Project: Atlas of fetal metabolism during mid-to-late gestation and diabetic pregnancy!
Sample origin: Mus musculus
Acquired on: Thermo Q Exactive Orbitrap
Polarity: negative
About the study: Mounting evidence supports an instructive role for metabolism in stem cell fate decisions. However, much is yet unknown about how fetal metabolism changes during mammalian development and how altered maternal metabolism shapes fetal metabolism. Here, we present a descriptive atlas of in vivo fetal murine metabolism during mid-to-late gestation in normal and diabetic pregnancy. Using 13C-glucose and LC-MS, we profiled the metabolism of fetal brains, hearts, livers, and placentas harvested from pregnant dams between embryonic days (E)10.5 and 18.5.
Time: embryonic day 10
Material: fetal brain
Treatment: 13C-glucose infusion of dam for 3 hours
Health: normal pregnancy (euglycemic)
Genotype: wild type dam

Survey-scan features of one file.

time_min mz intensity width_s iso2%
1.49 637.306 2.1e5 12 -
1.49 325.311 2.0e5 17 -
1.49 136.821 1.8e5 20 -
1.53 311.168 1.2e7 23 4
1.53 325.184 1.2e7 23 4
1.53 357.300 1.0e7 28 4
1.53 339.199 5.7e6 23 5
1.53 269.248 3.1e6 22 -
1.53 283.316 2.3e6 17 -
1.53 255.342 2.0e6 11 -
1.53 255.246 1.9e6 19 -
1.53 653.300 1.9e6 23 -
1.53 311.295 1.5e6 28 -
1.53 336.327 6.4e5 31 -
1.53 70.816 6.1e5 28 -
1.53 275.168 5.8e5 19 -
1.53 794.550 5.4e5 34 -
1.53 486.397 4.9e5 14 -
1.53 255.175 4.7e5 25 -
1.53 403.306 4.6e5 28 -
1.53 309.174 4.3e5 23 -
1.53 297.279 4.2e5 26 -
1.53 485.423 4.1e5 14 -
1.53 866.554 4.0e5 17 -
1.53 547.246 3.9e5 20 -
1.53 547.415 3.8e5 17 -
1.53 321.210 2.7e5 23 -
1.53 418.317 2.6e5 34 -
1.58 255.232 3.3e8 22 1
1.58 283.264 2.8e8 28 2
1.58 227.201 1.6e8 17 1
1.58 281.248 7.5e6 23 19
1.58 447.133 6.0e6 19 -
1.58 449.149 3.9e6 19 -
1.58 297.152 3.8e6 17 -
1.58 297.243 3.3e6 19 -
1.58 265.148 3.3e6 19 -
1.58 269.212 2.7e6 17 -
1.58 401.290 2.5e6 25 -
1.58 241.217 2.5e6 20 -
1.58 280.214 2.2e6 19 -
1.58 280.313 2.1e6 17 -
1.58 280.280 1.9e6 25 -
1.58 324.254 1.8e6 28 -
1.58 280.277 1.6e6 28 -
1.58 253.217 1.5e6 22 46
1.58 308.295 1.1e6 28 -
1.58 820.569 1.0e6 37 26
1.58 613.540 1.0e6 17 -
1.58 585.509 8.8e5 14 -
1.58 298.238 8.4e5 19 -
1.58 239.059 7.9e5 23 -
1.58 279.233 7.1e5 23 -
1.58 431.337 6.9e5 19 -
1.58 326.269 6.4e5 25 -
1.58 303.199 5.9e5 17 -
1.58 401.326 5.8e5 28 -
1.58 311.222 5.4e5 20 -
1.58 280.294 5.3e5 17 -
1.58 844.567 4.5e5 40 -
1.58 337.311 4.4e5 23 -
1.58 270.207 4.3e5 20 -
1.58 641.571 4.1e5 17 -
1.58 536.504 3.7e5 17 -
1.58 295.227 3.7e5 19 -
1.58 353.199 2.8e5 26 -
1.58 303.233 2.8e5 26 -
1.58 738.507 2.5e5 28 -
1.58 417.322 2.5e5 25 -
1.58 223.027 2.2e5 26 -
1.58 326.147 2.1e5 23 -
1.62 280.264 2.6e8 28 2
1.62 278.248 3.5e7 25 5
1.62 282.280 7.9e6 31 -
1.62 199.169 4.0e6 17 -
1.62 385.178 3.5e6 22 7
1.62 329.269 3.3e6 28 -
1.62 205.159 3.2e6 22 -
1.62 384.311 2.7e6 31 -
1.62 255.125 2.2e6 17 -
1.62 255.218 2.0e6 22 -
1.62 400.306 1.9e6 31 -
1.62 355.167 1.4e6 22 -
1.62 227.239 1.4e6 14 -
1.62 299.259 1.3e6 20 -
1.62 271.227 1.2e6 20 -
1.62 213.185 1.1e6 14 -
1.62 356.280 1.1e6 28 -
1.62 227.110 1.1e6 11 -
1.62 248.080 8.6e5 20 -
1.62 373.259 8.5e5 28 -
1.62 227.189 8.5e5 23 -
1.62 255.337 8.5e5 25 -
1.62 315.217 5.9e5 14 -
1.62 412.188 5.9e5 22 -
1.62 70.066 5.7e5 28 -
1.62 371.279 5.3e5 22 -
1.62 373.295 5.3e5 22 -
1.62 293.178 5.2e5 19 -
1.62 329.233 5.1e5 20 -
1.62 301.201 5.1e5 17 -
1.62 340.248 4.9e5 23 -
1.62 508.472 4.3e5 14 -
1.62 239.201 4.1e5 17 -
1.62 846.583 4.1e5 23 -
1.62 241.180 3.8e5 17 -
1.62 403.188 3.5e5 14 -
1.62 310.311 2.8e5 25 -
1.62 335.186 2.7e5 34 -
1.62 337.205 2.4e5 26 -
1.62 375.311 2.3e5 22 -
1.62 279.244 2.0e5 20 -
1.62 233.154 1.9e5 14 -
1.62 817.541 1.9e5 26 -
1.67 254.248 1.5e7 28 2
1.67 171.138 9.6e6 14 -
1.67 342.264 3.3e6 31 -
1.67 292.228 2.0e6 25 -
1.67 296.259 1.5e6 22 -
1.67 185.154 1.4e6 17 -
1.67 265.107 1.1e6 20 -
1.67 393.277 1.1e6 31 -
1.67 385.165 9.6e5 20 -
1.67 269.139 8.5e5 20 -
1.67 401.159 8.5e5 23 -
1.67 280.385 8.1e5 34 -
1.67 294.243 8.1e5 20 -
1.67 283.386 7.5e5 34 -
1.67 211.133 6.6e5 17 -
1.67 372.274 6.1e5 25 -
1.67 255.271 5.9e5 20 -
1.67 276.233 5.3e5 23 -
1.67 283.191 4.8e5 17 -
1.67 213.149 4.7e5 14 -
1.67 287.186 4.1e5 14 -
1.67 267.232 4.0e5 19 -
1.67 280.239 3.9e5 22 -
1.67 315.254 3.7e5 11 -
1.67 225.185 2.9e5 20 -
1.67 197.154 2.9e5 14 -
1.67 267.115 2.6e5 14 -
1.67 322.238 2.4e5 25 -
1.67 183.138 2.3e5 17 -
1.67 243.196 2.3e5 17 -
1.67 145.049 2.1e5 44 -
1.72 157.122 1.0e7 14 -
1.72 417.155 5.8e6 20 4
1.72 314.269 3.7e6 20 -
1.72 312.254 3.1e6 20 -
1.72 310.238 1.8e6 25 -
1.72 226.217 1.2e6 23 -
1.72 227.290 8.8e5 14 -
1.72 308.223 8.2e5 20 -
1.72 253.144 6.7e5 14 -
1.72 313.238 4.8e5 20 -
1.72 198.185 4.7e5 23 -
1.72 255.179 4.5e5 20 -
1.72 281.392 3.9e5 25 -
1.72 280.199 3.8e5 28 -
1.72 280.235 3.6e5 28 -
1.72 169.122 3.5e5 14 -
1.72 287.222 2.8e5 11 -
1.72 584.356 2.7e5 20 -
1.72 156.114 2.1e5 14 -
1.72 166.039 2.1e5 31 -
1.72 306.206 2.1e5 17 -
1.77 165.040 1.6e6 17 -
1.77 155.106 8.5e5 14 -
1.77 326.233 6.0e5 20 -
1.77 199.133 4.4e5 14 -
1.77 227.128 2.3e5 20 -
1.77 273.171 1.8e5 14 -
1.81 143.106 3.8e7 14 -
1.81 233.076 4.4e6 14 -
1.81 328.249 1.8e6 17 -
1.81 467.159 1.6e6 14 -
1.81 141.091 9.7e5 14 -
1.81 556.324 5.8e5 20 -
1.81 395.274 3.7e5 28 -
1.81 149.106 3.7e5 11 -
1.81 299.222 3.7e5 17 -
1.81 394.280 3.0e5 25 -
1.81 99.044 2.9e5 17 -
1.81 215.164 1.8e5 20 -
1.86 163.075 5.0e6 11 -
1.86 239.176 3.9e6 14 -
1.86 148.951 2.8e6 17 -
1.86 431.136 1.0e6 34 -
1.86 185.117 6.0e5 17 -
1.86 170.117 5.3e5 17 -
1.86 283.276 5.1e5 17 -
1.86 341.280 4.1e5 28 -
1.86 242.175 3.1e5 11 -
1.86 143.070 2.6e5 23 -
1.86 155.070 2.4e5 20 -
1.86 213.112 2.2e5 17 -
1.91 129.091 5.7e6 11 -
1.91 227.176 1.4e6 11 -
1.91 285.206 6.8e5 14 -
1.91 142.099 6.8e5 11 -
1.91 415.139 5.6e5 17 -
1.91 232.068 5.0e5 11 -
1.91 253.071 4.9e5 14 -
1.91 465.143 4.0e5 17 -
1.91 313.119 3.6e5 11 -
1.91 186.149 2.9e5 8 -
1.91 187.133 2.9e5 23 -
1.95 121.028 1.7e6 14 -
1.95 188.038 6.5e5 9 -
1.95 171.101 6.5e5 17 -
1.95 159.101 6.2e5 20 -
1.95 213.160 5.1e5 11 -
1.95 127.075 3.3e5 11 -
1.95 164.977 3.3e5 12 -
1.95 145.086 2.5e5 9 -
1.95 311.076 2.5e5 11 -
1.95 201.112 2.2e5 14 -
2.00 199.144 3.5e7 12 -
2.00 115.075 2.4e7 12 -
2.00 135.044 8.1e6 18 -
2.00 129.054 7.8e6 12 -
2.00 275.068 7.3e6 9 -
2.00 190.144 6.1e6 12 -
2.00 254.116 5.5e6 12 -
2.00 181.134 2.4e6 9 -
2.00 157.086 1.2e6 12 -
2.00 257.175 9.7e5 17 -
2.00 299.113 8.6e5 18 -
2.00 271.191 7.4e5 14 -
2.00 243.160 6.9e5 17 -
2.00 685.434 6.5e5 12 -
2.00 173.117 4.1e5 20 -
2.00 200.128 3.8e5 17 -
2.00 283.118 3.6e5 17 -
2.00 185.081 3.5e5 23 -
2.00 172.133 3.3e5 12 -
2.00 242.139 3.1e5 14 -
2.00 218.048 3.0e5 9 -
2.00 154.086 3.0e5 14 -
2.00 187.096 2.9e5 23 -
2.00 235.121 2.8e5 12 -
2.00 241.144 2.6e5 26 -
2.00 113.059 2.3e5 23 -
2.00 169.086 2.3e5 14 -
2.00 173.081 2.2e5 9 -
2.00 163.015 2.1e5 12 -
2.00 189.112 2.0e5 12 -
2.00 203.092 2.0e5 24 -
2.00 217.107 1.9e5 9 -
2.00 215.092 1.8e5 9 -
2.00 261.134 1.8e5 12 -
2.05 357.061 2.8e5 15 -
2.15 103.039 8.5e5 21 -
2.15 169.097 6.2e5 76 -
2.15 172.990 2.3e5 15 -
2.15 188.092 1.9e5 49 -
2.20 149.000 3.6e6 22 -
2.20 101.059 1.1e6 49 -
2.20 179.010 5.3e5 22 -
2.20 91.021 4.4e5 22 -
2.20 665.300 4.2e5 19 7
2.20 242.006 1.8e5 22 -
2.20 214.987 1.8e5 19 -
2.25 115.039 5.0e5 31 -
2.30 121.062 2.6e5 12 -
2.35 121.063 1.7e6 9 -
2.35 134.046 2.0e5 43 -
2.41 121.064 3.3e6 12 -
2.41 120.994 2.1e6 19 -
2.41 121.022 9.4e5 34 -
2.41 77.038 6.6e5 12 -
2.46 121.028 2.3e8 31 -
2.51 121.010 7.3e5 25 -
2.51 121.034 6.8e5 34 75
2.51 188.985 2.4e5 19 -
2.56 120.992 2.0e6 31 -
2.56 121.012 7.6e5 47 -
2.56 121.022 4.9e5 25 -
2.56 121.035 3.5e5 34 -
2.56 121.018 3.2e5 37 -
2.56 154.997 2.3e5 22 -
2.56 125.034 2.2e5 41 -
2.62 121.063 1.6e6 35 -
2.62 122.016 1.8e5 25 -
2.67 121.044 1.4e6 38 -
2.67 121.046 5.4e5 22 -
2.67 121.048 2.4e5 25 -
2.67 122.017 2.1e5 34 -
2.72 166.053 3.1e6 89 -
2.72 94.979 1.1e6 89 -
2.72 117.054 5.0e5 48 -
2.72 121.038 4.5e5 28 -
2.72 121.007 2.8e5 25 -
2.72 186.112 2.6e5 56 -
2.77 121.015 1.1e6 15 -
2.77 121.019 3.4e5 16 -
2.87 87.044 5.2e5 45 -
2.93 85.028 1.8e5 48 -
3.09 217.003 6.3e5 45 30
3.09 133.990 1.9e5 29 -
3.15 136.998 3.0e5 23 -
3.36 111.019 7.5e5 39 4
3.36 87.007 4.8e5 10 -
3.53 218.103 3.1e6 49 1
3.53 87.007 8.4e5 30 6
3.53 90.017 2.5e5 33 -
3.58 73.028 2.0e5 39 -
3.69 134.046 8.4e5 36 1
3.74 189.003 4.3e5 33 -
3.74 117.018 3.5e5 33 -
3.74 164.001 2.7e5 33 5
3.80 130.050 4.3e5 43 5
3.85 166.017 2.0e6 36 9
3.85 164.070 5.7e5 14 -
3.85 89.023 4.8e5 23 -
3.91 112.050 2.4e5 40 -
3.91 142.050 2.0e5 43 -
3.96 103.039 1.6e6 46 2
4.02 181.050 5.5e5 36 -
4.02 139.998 1.8e5 26 -
4.07 92.033 5.3e6 10 -
4.07 164.070 2.5e6 26 2
4.07 196.027 2.2e5 36 -
4.13 178.017 9.1e5 33 5
4.13 183.042 2.5e5 39 -
4.18 89.001 6.7e5 20 8
4.18 89.014 5.2e5 13 -
4.18 160.060 5.2e5 43 3
4.18 92.010 2.1e5 20 -
4.23 89.023 5.1e7 16 8
4.23 90.026 6.6e6 16 4
4.29 89.023 5.2e7 33 8
4.29 92.033 1.7e7 30 1
4.29 90.026 6.7e6 30 4
4.29 135.065 2.0e6 33 1
4.29 187.041 1.3e6 23 15
4.29 190.051 7.9e5 23 6
4.29 186.044 3.0e5 23 -
4.29 239.039 2.0e5 30 -
4.35 166.053 3.0e6 145 -
4.35 89.032 6.2e5 26 46
4.35 89.046 3.7e5 16 -
4.35 89.044 2.9e5 13 -
4.35 221.011 2.0e5 19 -
4.40 89.032 6.4e5 16 45
4.40 360.071 5.4e5 36 10
4.40 288.985 2.2e5 30 -
4.40 89.034 2.1e5 26 -
4.40 92.043 2.1e5 23 -
4.46 89.014 4.5e5 16 -
4.46 170.996 2.5e5 163 -
4.51 94.979 2.1e6 108 -
4.51 172.957 4.7e5 56 -
4.51 193.071 3.9e5 26 -
4.51 89.045 3.7e5 39 38
4.57 130.086 4.4e6 36 -
4.57 152.001 1.9e6 17 4
4.62 161.044 2.1e5 36 -
4.67 128.034 1.7e6 36 6
4.73 235.953 4.8e5 32 -
4.73 217.082 2.3e5 32 15
4.78 146.965 1.0e6 16 -
4.78 273.076 1.9e5 22 -
4.89 155.009 8.0e5 32 4
4.89 178.071 7.2e5 29 -
4.89 111.019 3.1e5 29 -
4.94 116.070 5.5e5 29 -
4.99 144.029 2.5e5 22 11
5.05 146.045 4.4e6 22 39
5.05 139.014 5.2e5 25 -
5.16 203.082 6.4e5 25 -
5.21 373.002 8.4e5 13 -
5.21 124.990 3.0e5 22 -
5.21 346.090 1.9e5 16 -
5.31 221.019 5.2e5 44 -
5.31 303.011 4.2e5 38 -
5.31 198.964 4.2e5 13 -
5.31 80.973 1.8e5 13 -
5.31 225.033 1.8e5 31 -
5.36 199.037 5.8e7 31 1
5.36 399.082 2.7e7 22 3
5.36 421.064 7.6e5 31 3
5.36 407.067 7.2e5 22 5
5.36 621.108 6.8e5 22 4
5.36 410.125 4.2e5 41 -
5.36 477.059 3.6e5 22 -
5.36 503.055 3.0e5 25 -
5.36 406.071 2.1e5 22 -
5.36 610.169 1.9e5 25 -
5.36 607.112 1.8e5 19 -
5.36 599.126 1.8e5 16 -
5.42 198.960 2.5e5 25 -
5.42 399.053 2.3e5 28 -
5.47 391.064 3.3e6 22 3
5.47 199.047 3.2e5 32 -
5.47 157.024 3.1e5 35 -
5.47 199.009 2.7e5 19 -
5.47 163.060 2.4e5 35 -
5.52 383.046 7.4e5 16 -
5.58 191.019 8.2e6 32 1
